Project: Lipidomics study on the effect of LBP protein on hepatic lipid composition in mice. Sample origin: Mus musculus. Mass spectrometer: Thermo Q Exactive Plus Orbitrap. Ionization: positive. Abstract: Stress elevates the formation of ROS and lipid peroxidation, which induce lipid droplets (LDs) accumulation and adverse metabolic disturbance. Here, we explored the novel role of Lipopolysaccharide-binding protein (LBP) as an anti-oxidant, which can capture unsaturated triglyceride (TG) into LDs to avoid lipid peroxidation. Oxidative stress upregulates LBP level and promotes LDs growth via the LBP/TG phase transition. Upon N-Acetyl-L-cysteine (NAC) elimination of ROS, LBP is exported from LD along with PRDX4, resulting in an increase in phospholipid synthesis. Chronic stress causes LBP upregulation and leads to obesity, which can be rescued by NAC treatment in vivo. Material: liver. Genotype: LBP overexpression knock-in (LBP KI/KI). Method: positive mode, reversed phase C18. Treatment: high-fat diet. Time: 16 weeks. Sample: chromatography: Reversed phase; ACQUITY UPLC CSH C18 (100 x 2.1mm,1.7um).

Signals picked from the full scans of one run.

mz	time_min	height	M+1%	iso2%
251.2380	18.31	9.7e4	-	-
824.8650	18.31	9.5e4	-	-
380.3390	18.31	8.5e4	-	-
381.3002	18.31	8.3e4	-	-
239.1500	18.31	8.0e4	-	-
1085.0261	18.34	4.6e5	-	-
878.7388	18.34	1.5e5	-	-
209.1182	18.34	1.2e5	-	-
527.4373	18.34	1.0e5	-	-
369.2653	18.34	9.9e4	-	-
223.0975	18.34	9.0e4	-	-
213.4551	18.34	8.5e4	-	-
470.4087	18.34	8.3e4	-	-
1149.0574	18.36	2.5e5	86	-
539.1665	18.36	9.5e4	-	-
295.1915	18.36	8.3e4	-	-
301.1422	18.38	1.1e5	-	-
974.9146	18.38	9.2e4	-	-
479.3948	18.38	8.8e4	-	-
257.2680	18.38	8.5e4	-	-
220.0403	18.38	8.5e4	-	-
297.2073	18.38	7.9e4	-	-
260.1506	18.38	7.6e4	-	-
1066.9588	18.40	8.7e5	80	35
227.2016	18.40	2.2e5	-	-
1138.0431	18.40	1.5e5	-	-
615.5789	18.40	1.1e5	-	-
269.2273	18.40	1.0e5	-	-
331.0034	18.40	9.0e4	-	-
889.8044	18.40	8.3e4	-	-
1125.0578	18.43	2.3e6	82	46
1073.0263	18.43	1.9e6	81	39
1105.0011	18.43	5.0e5	-	-
1151.0653	18.43	4.0e5	-	-
1183.1354	18.43	2.4e5	-	-
298.2753	18.43	1.4e5	-	-
523.4748	18.43	1.2e5	-	-
432.3341	18.43	9.6e4	-	-
370.2965	18.43	8.2e4	-	-
664.4613	18.45	2.3e5	-	-
294.1500	18.45	1.4e5	-	-
581.5441	18.45	1.0e5	-	-
688.5948	18.45	1.0e5	-	-
225.1131	18.45	9.9e4	-	-
330.3016	18.47	1.2e5	-	-
228.1969	18.47	9.3e4	-	-
273.1344	18.47	7.6e4	-	-
1113.0576	18.50	7.8e5	83	-
1087.0427	18.50	6.1e5	80	-
221.1181	18.52	1.1e5	-	-
223.2067	18.52	8.8e4	-	-
213.1494	18.52	8.4e4	-	-
307.2279	18.54	9.9e4	-	-
201.1130	18.54	8.5e4	-	-
205.1597	18.54	7.6e4	-	-
1153.0893	18.57	1.5e6	85	-
1132.0289	18.57	7.4e5	73	-
338.3430	18.57	7.2e5	-	-
1171.1359	18.57	3.7e5	-	-
1095.9934	18.57	1.5e5	-	-
1717.5325	18.57	1.3e5	-	-
1094.9893	18.57	1.3e5	-	-
344.2293	18.57	1.3e5	-	-
255.1601	18.57	1.3e5	-	-
249.1495	18.57	9.0e4	-	-
381.2184	18.57	8.0e4	-	-
1076.0452	18.59	3.0e5	-	-
1179.1022	18.59	1.7e5	-	-
837.7750	18.59	1.4e5	-	-
516.4284	18.59	1.0e5	-	-
233.1911	18.59	9.6e4	-	-
1141.0887	18.61	4.0e5	102	-
374.3282	18.61	1.2e5	-	-
766.5846	18.61	1.2e5	-	-
354.3381	18.61	1.1e5	-	-
647.4627	18.61	1.1e5	-	-
259.1552	18.63	1.0e5	-	-
467.3751	18.63	9.5e4	-	-
639.5784	18.63	8.1e4	-	-
358.2602	18.63	7.6e4	-	-
415.2134	18.65	1.3e5	-	-
357.3015	18.68	2.6e5	-	-
446.3497	18.68	1.2e5	-	-
432.3341	18.68	9.8e4	-	-
1129.0891	18.70	2.3e6	77	32
1155.1048	18.70	2.2e6	86	49
1181.1194	18.70	5.3e5	94	-
1160.0599	18.70	3.8e5	-	-
241.2171	18.70	2.4e5	-	-
852.7263	18.70	1.2e5	-	-
209.1910	18.70	1.2e5	-	-
440.4118	18.70	1.1e5	-	-
553.5126	18.70	1.1e5	-	-
902.7689	18.70	1.0e5	-	-
233.2275	18.70	8.8e4	-	-
462.1486	18.72	4.0e5	-	-
1103.0730	18.72	3.3e5	-	-
301.5467	18.72	2.6e5	-	-
420.3209	18.72	1.7e5	-	-
211.1702	18.72	1.2e5	-	-
840.7968	18.72	1.1e5	-	-
225.1131	18.72	1.1e5	-	-
878.9206	18.72	1.0e5	-	-
455.3899	18.74	3.3e5	-	-
916.8333	18.74	1.3e5	-	-
943.7439	18.74	1.1e5	-	-
275.2786	18.74	1.1e5	-	-
233.1546	18.74	9.6e4	-	-
439.2149	18.74	8.8e4	-	-
900.8046	18.77	2.4e6	62	-
873.7781	18.77	1.4e6	-	-
899.7934	18.77	8.4e5	-	-
926.8190	18.77	7.6e5	-	-
922.7904	18.77	7.3e5	58	-
958.8841	18.77	7.0e5	63	-
924.8053	18.77	6.7e5	56	-
847.7614	18.77	6.2e5	-	-
944.8683	18.77	5.9e5	-	-
896.7742	18.77	5.9e5	48	-
750.5625	18.77	5.0e5	-	-
986.9143	18.77	2.6e5	59	-
1169.1210	18.77	2.0e5	-	-
821.7462	18.77	1.4e5	-	-
255.1966	18.77	1.3e5	-	-
358.2602	18.77	1.1e5	-	-
527.4376	18.77	1.0e5	-	-
824.8650	18.77	9.5e4	-	-
252.2051	18.77	9.5e4	-	-
344.2444	18.77	9.0e4	-	-
227.2072	18.77	8.8e4	-	-
283.1765	18.77	8.3e4	-	-
359.3171	18.79	1.3e5	-	-
237.1496	18.79	1.2e5	-	-
408.3704	18.79	1.1e5	-	-
381.2185	18.79	1.1e5	-	-
688.5948	18.79	1.1e5	-	-
571.4635	18.79	9.6e4	-	-
245.1758	18.79	9.5e4	-	-
263.1653	18.79	9.2e4	-	-
315.2543	18.79	9.1e4	-	-
509.8504	18.79	7.4e4	-	-
331.1618	18.81	5.1e5	-	-
469.4067	18.81	2.8e5	-	-
492.4072	18.81	2.2e5	-	-
295.2645	18.81	1.2e5	-	-
290.2702	18.81	1.1e5	-	-
427.3803	18.81	1.1e5	-	-
373.2967	18.81	8.4e4	-	-
255.1238	18.81	8.2e4	-	-
702.5402	18.81	8.0e4	-	-
340.2949	18.81	7.9e4	-	-
260.1505	18.81	7.6e4	-	-
1183.1363	18.84	1.2e6	84	-
1209.1529	18.84	2.5e5	-	-
246.2439	18.84	1.1e5	-	-
228.1969	18.84	1.1e5	-	-
636.5597	18.84	1.1e5	-	-
456.3930	18.84	7.5e4	-	-
1158.1234	18.86	6.7e5	-	-
297.2072	18.86	9.4e4	-	-
331.2856	18.88	2.3e5	-	-
210.0804	18.88	1.4e5	-	-
362.2916	18.88	1.1e5	-	-
328.2490	18.88	1.0e5	-	-
339.3466	18.90	2.1e5	-	-
279.1964	18.90	9.9e4	-	-
277.1810	18.90	8.9e4	-	-
310.3117	18.93	1.3e5	-	-
489.4003	18.93	8.4e4	-	-
327.0793	18.93	7.9e4	-	-
297.1705	18.93	7.5e4	-	-
796.7426	18.95	2.0e6	53	15
468.3921	18.95	2.5e5	-	-
802.7015	18.95	2.4e5	-	-
810.7578	18.95	1.6e5	-	-
828.7172	18.95	1.6e5	-	-
516.3923	18.95	1.1e5	-	-
269.1757	18.95	8.4e4	-	-
1211.1675	18.97	4.1e5	-	-
301.5411	18.97	2.3e5	-	-
303.1304	18.97	2.0e5	-	-
1666.5051	18.97	1.3e5	-	-
897.8616	18.97	1.3e5	-	-
213.1495	18.97	1.1e5	-	-
569.9077	18.97	9.5e4	-	-
1686.5662	18.97	9.1e4	-	-
718.5225	18.97	7.4e4	-	-
1185.1511	18.99	4.3e5	-	-
828.7866	18.99	1.7e5	-	-
1664.4973	18.99	1.7e5	-	-
824.6820	18.99	1.4e5	-	-
206.4412	18.99	1.3e5	-	-
206.1963	18.99	1.1e5	-	-
887.6876	18.99	1.0e5	-	-
647.4624	18.99	8.3e4	-	-
206.4470	18.99	7.7e4	-	-
764.5779	19.02	7.6e5	-	-
556.4446	19.02	2.4e5	-	-
1687.5732	19.02	1.8e5	93	-
241.2231	19.02	1.3e5	-	-
